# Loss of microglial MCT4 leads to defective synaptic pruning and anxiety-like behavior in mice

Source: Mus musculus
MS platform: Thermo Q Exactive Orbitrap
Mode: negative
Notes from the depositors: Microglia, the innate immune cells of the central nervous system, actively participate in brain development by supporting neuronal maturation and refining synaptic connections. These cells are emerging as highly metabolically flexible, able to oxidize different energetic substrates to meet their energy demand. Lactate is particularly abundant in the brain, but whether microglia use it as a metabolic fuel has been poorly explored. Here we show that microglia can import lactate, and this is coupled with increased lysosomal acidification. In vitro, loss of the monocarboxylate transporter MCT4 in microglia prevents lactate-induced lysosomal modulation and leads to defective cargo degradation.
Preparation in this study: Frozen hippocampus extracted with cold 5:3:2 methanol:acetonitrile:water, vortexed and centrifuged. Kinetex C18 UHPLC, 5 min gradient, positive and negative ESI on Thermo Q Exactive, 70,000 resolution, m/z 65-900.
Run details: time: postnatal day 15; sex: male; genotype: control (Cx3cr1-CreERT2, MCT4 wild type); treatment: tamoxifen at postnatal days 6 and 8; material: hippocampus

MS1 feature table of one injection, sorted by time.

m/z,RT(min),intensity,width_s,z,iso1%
411.169,3.75,2.9e4,2,-,-
243.123,3.75,2.9e4,4,-,-
185.082,3.75,2.5e4,21,-,-
540.330,3.75,2.3e4,4,-,-
568.361,3.75,1.9e4,3,-,-
155.106,3.75,1.8e4,3,-,-
244.982,3.75,1.6e4,3,-,-
761.581,3.75,1.6e4,4,-,-
566.346,3.75,1.5e4,3,-,-
536.380,3.75,1.5e4,3,-,-
130.956,3.76,5.5e4,3,-,-
92.926,3.76,5.2e4,3,-,-
103.039,3.76,4.7e4,4,-,-
94.924,3.76,3.1e4,3,-,-
583.381,3.76,2.0e4,5,-,-
99.924,3.77,8.7e4,8,-,-
271.940,3.77,7.6e4,2,-,-
192.958,3.77,7.4e4,2,-,-
130.943,3.77,6.9e4,1,-,-
135.970,3.77,6.6e4,2,-,-
71.012,3.77,6.1e4,6,-,-
162.841,3.77,5.3e4,2,-,-
116.971,3.77,5.1e4,2,-,-
142.974,3.77,4.8e4,2,-,-
132.866,3.77,4.8e4,1,-,-
164.838,3.77,4.4e4,2,-,-
196.024,3.77,3.8e4,3,-,-
105.959,3.77,3.8e4,2,-,-
112.987,3.77,3.7e4,2,-,-
171.101,3.77,9.8e4,2,-,-
75.007,3.77,8.7e4,4,-,-
174.991,3.77,7.1e4,3,-,-
215.128,3.77,6.5e4,2,-,-
212.926,3.77,6.0e4,4,-,-
168.988,3.77,5.7e4,3,-,-
229.144,3.77,5.1e4,2,-,-
161.912,3.77,4.6e4,3,-,-
215.009,3.77,4.4e4,6,-,-
257.175,3.77,4.2e4,1,-,-
241.144,3.77,3.6e4,2,-,-
315.181,3.77,3.1e4,1,-,-
257.139,3.77,3.1e4,3,-,-
185.117,3.77,2.5e4,2,-,-
173.117,3.77,2.2e4,3,-,-
100.002,3.77,2.0e4,7,-,-
227.128,3.77,1.9e4,3,-,-
137.023,3.77,1.8e4,6,-,-
145.031,3.77,1.8e4,6,-,-
324.872,3.78,8.8e4,1,-,-
500.778,3.78,8.6e4,1,-,-
420.806,3.78,7.9e4,1,-,-
129.018,3.78,7.8e4,6,-,-
554.346,3.78,7.4e4,5,1,30
452.278,3.78,7.3e4,4,1,26
265.148,3.78,7.0e4,1,-,-
213.149,3.78,6.9e4,2,-,-
214.921,3.78,6.8e4,3,-,-
383.876,3.78,6.5e4,1,-,-
442.808,3.78,6.3e4,1,-,-
226.943,3.78,5.7e4,1,-,-
582.377,3.78,5.5e4,5,-,-
462.816,3.78,5.1e4,1,-,-
323.875,3.78,4.4e4,1,-,-
520.786,3.78,4.2e4,1,-,-
147.945,3.78,4.0e4,1,-,-
381.880,3.78,3.7e4,2,-,-
282.861,3.78,3.2e4,1,-,-
138.969,3.78,3.0e4,3,-,-
144.973,3.78,2.9e4,3,-,-
241.940,3.78,2.6e4,2,-,-
301.873,3.78,2.6e4,2,-,-
146.023,3.78,2.5e4,31,-,-
142.980,3.78,1.7e4,3,-,-
175.952,3.78,1.7e4,2,-,-
142.943,3.78,1.2e4,3,-,-
298.878,3.79,8.7e4,2,-,-
474.792,3.79,7.8e4,2,-,-
319.884,3.79,7.2e4,3,-,-
476.789,3.79,6.6e4,1,-,-
204.928,3.79,5.2e4,2,-,-
460.820,3.79,5.2e4,1,-,-
182.936,3.79,5.0e4,3,-,-
281.866,3.79,4.3e4,2,-,-
518.790,3.79,4.1e4,2,-,-
284.914,3.79,4.1e4,2,-,-
458.824,3.79,3.9e4,2,-,-
286.910,3.79,3.6e4,3,-,-
78.964,3.79,3.5e4,3,-,-
303.903,3.79,3.4e4,2,-,-
205.926,3.79,3.4e4,2,-,-
85.028,3.79,3.3e4,6,-,-
224.947,3.79,3.2e4,2,-,-
194.927,3.79,3.1e4,1,-,-
72.992,3.79,3.1e4,6,-,-
212.979,3.79,3.0e4,4,-,-
498.783,3.79,2.8e4,1,-,-
243.903,3.79,2.6e4,2,-,-
206.923,3.79,2.4e4,2,-,-
274.888,3.79,2.4e4,4,-,-
624.315,3.79,2.2e4,2,-,-
420.971,3.79,2.0e4,2,-,-
122.071,3.79,1.7e4,2,-,-
88.039,3.79,1.5e4,6,-,-
261.913,3.79,1.4e4,2,-,-
164.888,3.79,8.7e4,8,-,-
294.895,3.79,8.2e4,3,-,-
99.970,3.79,7.6e4,3,-,-
162.887,3.79,6.4e4,4,-,-
161.888,3.79,5.6e4,5,-,-
478.293,3.79,5.3e4,4,-,-
311.168,3.79,5.2e4,2,-,-
516.793,3.79,4.9e4,3,-,-
298.932,3.79,4.8e4,3,-,-
177.948,3.79,4.2e4,5,-,-
602.346,3.79,3.8e4,2,-,-
166.890,3.79,3.6e4,4,-,-
144.976,3.79,3.6e4,3,-,-
136.885,3.79,3.4e4,2,-,-
256.922,3.79,3.3e4,3,-,-
496.787,3.79,3.1e4,2,-,-
390.829,3.79,3.0e4,4,-,-
554.766,3.79,2.3e4,2,-,-
396.816,3.79,2.1e4,3,-,-
259.917,3.79,1.8e4,3,-,-
299.911,3.79,1.6e4,3,-,-
168.042,3.79,1.4e4,5,-,-
237.915,3.80,7.1e4,2,-,-
140.985,3.80,6.3e4,8,-,-
296.937,3.80,6.0e4,3,-,-
234.920,3.80,5.1e4,4,-,-
514.797,3.80,5.0e4,3,-,-
171.138,3.80,5.0e4,2,-,-
319.917,3.80,4.0e4,3,-,-
163.888,3.80,3.9e4,3,-,-
320.062,3.80,3.6e4,11,-,-
160.888,3.80,2.9e4,12,-,-
317.922,3.80,2.9e4,3,-,-
221.066,3.80,2.7e4,17,-,-
296.882,3.80,2.6e4,2,-,-
494.791,3.80,2.4e4,2,-,-
550.774,3.80,2.0e4,2,-,-
524.277,3.80,1.9e4,2,-,-
271.228,3.80,1.7e4,2,-,-
456.828,3.80,1.7e4,3,-,-
532.764,3.80,1.7e4,2,-,-
152.885,3.80,1.6e4,3,-,-
242.079,3.80,1.5e4,4,-,-
372.872,3.80,1.3e4,2,-,-
374.858,3.80,6.8e4,5,1,29
204.903,3.80,6.8e4,13,-,-
434.824,3.80,6.1e4,4,-,-
156.000,3.80,5.2e4,35,-,-
301.907,3.80,4.7e4,3,-,-
202.902,3.80,3.7e4,19,-,-
100.967,3.80,3.5e4,4,-,-
202.945,3.80,3.4e4,4,-,-
116.924,3.80,3.4e4,5,-,-
472.797,3.80,2.9e4,3,-,-
136.885,3.80,2.9e4,5,-,-
552.770,3.80,2.9e4,2,-,-
314.893,3.80,2.7e4,2,-,-
203.904,3.80,2.7e4,9,-,-
206.905,3.80,2.7e4,8,-,-
136.990,3.80,2.6e4,21,-,-
299.044,3.80,2.4e4,9,-,-
185.154,3.80,2.3e4,2,-,-
269.212,3.80,2.2e4,3,-,-
512.801,3.80,2.1e4,2,-,-
120.895,3.80,2.1e4,4,-,-
373.862,3.80,2.1e4,5,-,-
169.833,3.80,2.0e4,5,-,-
293.899,3.80,2.0e4,3,-,-
200.949,3.80,1.9e4,8,-,-
470.801,3.80,1.7e4,4,-,-
300.098,3.80,1.6e4,4,-,-
500.277,3.80,1.6e4,2,-,-
291.902,3.80,1.5e4,3,-,-
242.872,3.81,9.7e4,12,-,-
150.888,3.81,5.6e4,3,-,-
138.018,3.81,3.1e4,3,-,-
138.979,3.81,2.6e4,10,-,-
325.184,3.81,1.9e4,3,-,-
167.835,3.81,1.7e4,3,-,-
454.831,3.81,1.4e4,6,-,-
344.921,3.81,1.2e4,2,-,-
279.233,3.82,1.1e4,8,-,-
372.862,3.82,6.9e4,7,-,-
199.169,3.82,4.5e4,3,-,-
526.314,3.82,2.4e4,2,-,-
282.251,3.82,1.5e4,6,-,-
409.235,3.82,1.3e4,2,-,-
154.974,3.83,9.8e4,9,-,-
432.828,3.83,4.3e4,6,1,33
309.856,3.83,2.9e4,5,-,-
310.854,3.83,2.7e4,8,-,-
297.243,3.83,2.4e4,4,-,-
208.934,3.83,1.5e4,5,-,-
177.902,3.83,1.3e4,7,-,-
232.952,3.83,9.5e3,5,-,-
130.956,3.83,7.5e3,14,-,-
236.870,3.84,8.6e4,13,-,-
239.871,3.84,8.5e4,13,-,-
312.855,3.84,3.9e4,8,-,-
430.833,3.84,3.1e4,6,1,33
136.963,3.84,2.1e4,4,-,-
311.856,3.84,2.0e4,4,-,-
350.861,3.84,1.8e4,6,-,-
314.857,3.84,1.7e4,6,-,-
171.019,3.84,1.4e4,6,-,-
77.968,3.84,1.3e4,10,-,-
335.797,3.84,1.1e4,2,-,-
397.762,3.84,1.1e4,3,-,-
136.897,3.84,4.2e4,2,-,-
450.839,3.84,3.2e4,10,1,33
273.883,3.84,2.9e4,10,-,-
306.857,3.84,2.6e4,5,-,-
176.894,3.84,2.6e4,9,-,-
225.185,3.84,1.4e4,2,-,-
74.960,3.84,9.2e3,3,-,-
151.039,3.84,8.9e3,5,-,-
234.819,3.85,5.4e4,11,-,-
200.858,3.85,1.3e4,11,-,-
100.984,3.86,2.5e4,9,-,-
240.081,3.86,2.2e4,10,-,-
213.185,3.86,2.0e4,3,-,-
65.013,3.86,8.7e4,19,-,-
455.776,3.86,1.4e4,8,-,-
234.913,3.86,8.9e3,6,-,-
261.025,3.86,7.9e3,13,-,-
118.917,3.86,6.8e3,6,-,-
320.837,3.87,1.8e4,11,-,-
348.043,3.87,1.8e4,10,-,-
255.900,3.87,1.8e4,8,-,-
194.914,3.87,1.6e4,22,-,-
252.924,3.87,1.2e4,7,-,-
80.973,3.87,9.6e3,10,-,-
456.774,3.87,9.2e3,5,-,-
302.051,3.87,8.5e3,7,-,-
104.034,3.87,8.5e3,9,-,-
227.004,3.87,8.5e3,8,-,-
102.054,3.87,7.8e3,25,-,-
270.888,3.87,7.6e3,2,-,-
345.023,3.87,7.2e3,10,-,-
256.846,3.87,6.8e3,3,-,-
193.910,3.87,6.0e3,15,-,-
196.909,3.88,2.6e4,24,-,-
318.836,3.88,1.3e4,10,-,-
236.887,3.88,8.1e3,8,-,-
319.837,3.88,8.0e3,2,-,-
376.029,3.88,7.8e3,8,-,-
137.939,3.88,8.0e4,8,-,-
372.808,3.88,5.5e4,13,-,-
240.076,3.88,4.3e4,12,-,-
136.897,3.88,4.2e4,2,-,-
275.878,3.88,3.9e4,11,-,-
178.883,3.88,3.5e4,10,-,-
374.805,3.88,3.2e4,10,-,-
314.784,3.88,2.4e4,9,-,-
253.217,3.88,2.4e4,10,-,-
452.781,3.88,1.9e4,5,-,-
136.963,3.88,1.9e4,4,-,-
236.816,3.88,1.9e4,9,-,-
227.040,3.88,1.8e4,19,-,-
167.019,3.88,1.6e4,12,-,-
377.013,3.88,1.4e4,10,-,-
332.877,3.88,1.4e4,5,-,-
319.043,3.88,1.3e4,8,-,-
259.818,3.88,9.7e3,13,-,-
177.039,3.88,9.4e3,12,-,-
135.044,3.88,8.5e3,8,-,-
200.942,3.88,7.8e3,9,-,-
218.852,3.89,6.6e4,16,-,-
346.055,3.89,6.3e4,15,-,-
259.022,3.89,5.8e4,14,-,-
227.201,3.89,4.6e4,6,-,-
197.894,3.89,3.5e4,12,-,-
297.827,3.89,3.4e4,11,-,-
454.776,3.89,2.8e4,11,-,-
276.820,3.89,2.2e4,13,-,-
199.850,3.89,2.1e4,16,-,-
288.929,3.89,2.0e4,10,-,-
376.800,3.89,1.9e4,10,-,-
241.217,3.89,1.8e4,10,-,-
98.972,3.89,1.8e4,14,-,-
180.899,3.89,1.7e4,11,-,-
426.022,3.89,1.5e4,10,-,-
298.825,3.89,1.5e4,11,-,-
147.029,3.89,1.4e4,12,-,-
254.913,3.89,1.3e4,7,-,-
301.095,3.89,1.3e4,12,-,-
216.928,3.89,1.2e4,13,-,-
110.984,3.89,1.1e4,11,-,-
184.984,3.89,1.1e4,11,-,-
239.936,3.89,1.1e4,11,-,-
200.985,3.89,1.1e4,10,-,-
125.927,3.89,7.6e3,9,-,-
119.931,3.89,7.4e3,14,-,-
134.942,3.89,7.1e3,7,-,-
216.944,3.89,6.0e3,3,-,-
130.050,3.90,2.4e4,24,-,-
303.083,3.90,2.4e4,14,-,-
218.857,3.90,1.6e4,13,-,-
317.837,3.90,1.2e4,8,-,-
314.838,3.90,9.4e3,9,-,-
215.859,3.90,1.3e4,16,-,-
145.031,3.90,6.7e3,8,-,-
362.050,3.91,3.1e4,13,-,-
323.028,3.91,2.1e4,15,-,-
229.011,3.91,2.0e4,10,-,-
132.945,3.91,2.0e4,11,-,-
374.796,3.91,1.6e4,8,-,-
194.936,3.91,8.2e3,3,-,-
134.016,3.91,7.5e3,7,-,-
131.016,3.91,5.7e3,6,-,-
395.756,3.92,9.5e3,11,-,-
194.945,3.93,5.7e4,10,-,-
338.988,3.93,7.5e3,8,-,-
274.872,3.93,8.2e4,9,-,-
191.019,3.93,6.5e4,9,-,-
136.897,3.93,3.0e4,5,-,-
394.755,3.93,2.1e4,8,-,-
373.808,3.93,1.8e4,13,-,-
275.871,3.93,1.5e4,8,-,-
232.939,3.93,1.4e4,13,-,-
175.945,3.93,1.3e4,16,-,-
157.005,3.93,1.3e4,26,-,-
171.047,3.93,9.6e3,9,-,-
271.971,3.93,7.4e3,12,-,-
100.990,3.93,6.4e3,10,-,-
241.081,3.93,6.3e3,5,-,-
419.987,3.93,5.8e3,5,-,-
261.819,3.93,4.8e3,12,-,-
176.935,3.94,6.5e4,11,-,-
132.029,3.94,5.5e4,24,-,-
300.100,3.94,1.4e4,5,-,-
318.777,3.94,1.4e4,9,-,-
176.942,3.94,1.2e4,12,-,-
237.988,3.94,1.1e4,9,-,-
234.941,3.94,1.0e4,11,-,-
147.048,3.94,8.2e3,11,-,-
338.066,3.94,8.2e3,13,-,-
322.044,3.94,7.9e3,11,-,-
306.990,3.94,7.3e3,15,-,-
244.861,3.94,7.0e3,14,-,-
238.859,3.94,6.0e3,6,-,-
237.098,3.94,5.4e3,3,-,-
110.023,3.94,4.8e3,5,-,-
306.076,3.95,9.3e3,8,-,-
317.779,3.96,4.0e4,13,-,-
242.860,3.96,1.6e4,14,-,-
239.860,3.96,1.2e4,12,-,-
119.060,3.96,9.6e3,27,-,-
200.850,3.96,5.6e3,4,-,-
134.883,3.96,4.7e3,3,-,-
171.005,3.96,6.0e4,15,-,-
134.889,3.96,3.4e4,3,-,-
240.858,3.96,1.1e4,14,-,-
241.860,3.96,8.2e3,8,-,-
158.924,3.96,7.9e3,10,-,-
156.959,3.96,7.5e3,19,-,-
294.848,3.96,7.3e3,10,-,-
256.820,3.96,6.5e3,9,-,-
305.197,3.96,5.3e3,2,-,-
303.991,3.96,5.3e3,4,-,-
241.059,3.96,5.1e3,9,-,-
403.008,3.96,5.0e3,10,-,-
145.061,3.96,4.7e3,5,-,-
292.946,3.97,6.1e3,13,-,-
119.923,3.97,6.1e3,9,-,-
185.081,3.98,5.2e3,16,-,-
219.857,3.98,5.0e3,8,-,-
190.887,3.98,4.3e3,3,-,-
322.839,3.98,6.7e3,11,-,-
264.820,3.98,4.0e3,3,-,-
347.058,3.99,6.2e3,7,-,-
292.889,3.99,4.9e3,2,-,-
370.813,3.99,3.9e3,3,-,-
205.159,4.02,3.8e3,5,-,-
273.966,4.02,9.9e4,18,1,10
216.861,4.02,6.5e3,10,-,-
142.981,4.02,6.4e3,20,-,-
235.871,4.02,6.1e3,28,-,-
306.940,4.02,4.6e3,2,-,-
100.924,4.02,4.2e3,7,-,-
233.154,4.02,4.1e3,5,-,-
244.939,4.03,2.1e4,20,-,-
294.837,4.03,9.9e3,5,-,-
356.881,4.03,8.9e3,9,-,-
97.974,4.03,7.7e3,7,-,-
145.889,4.03,6.5e3,12,-,-
95.951,4.03,5.3e3,8,-,-
376.855,4.03,5.0e3,5,-,-
228.063,4.03,4.9e3,12,-,-
85.006,4.03,4.0e3,2,-,-
136.897,4.04,1.0e4,4,-,-
92.032,4.06,9.8e3,30,-,-
125.899,4.06,6.3e3,4,-,-
354.880,4.06,5.3e3,12,-,-
173.008,4.06,4.8e3,4,-,-
94.982,4.07,1.6e4,9,-,-
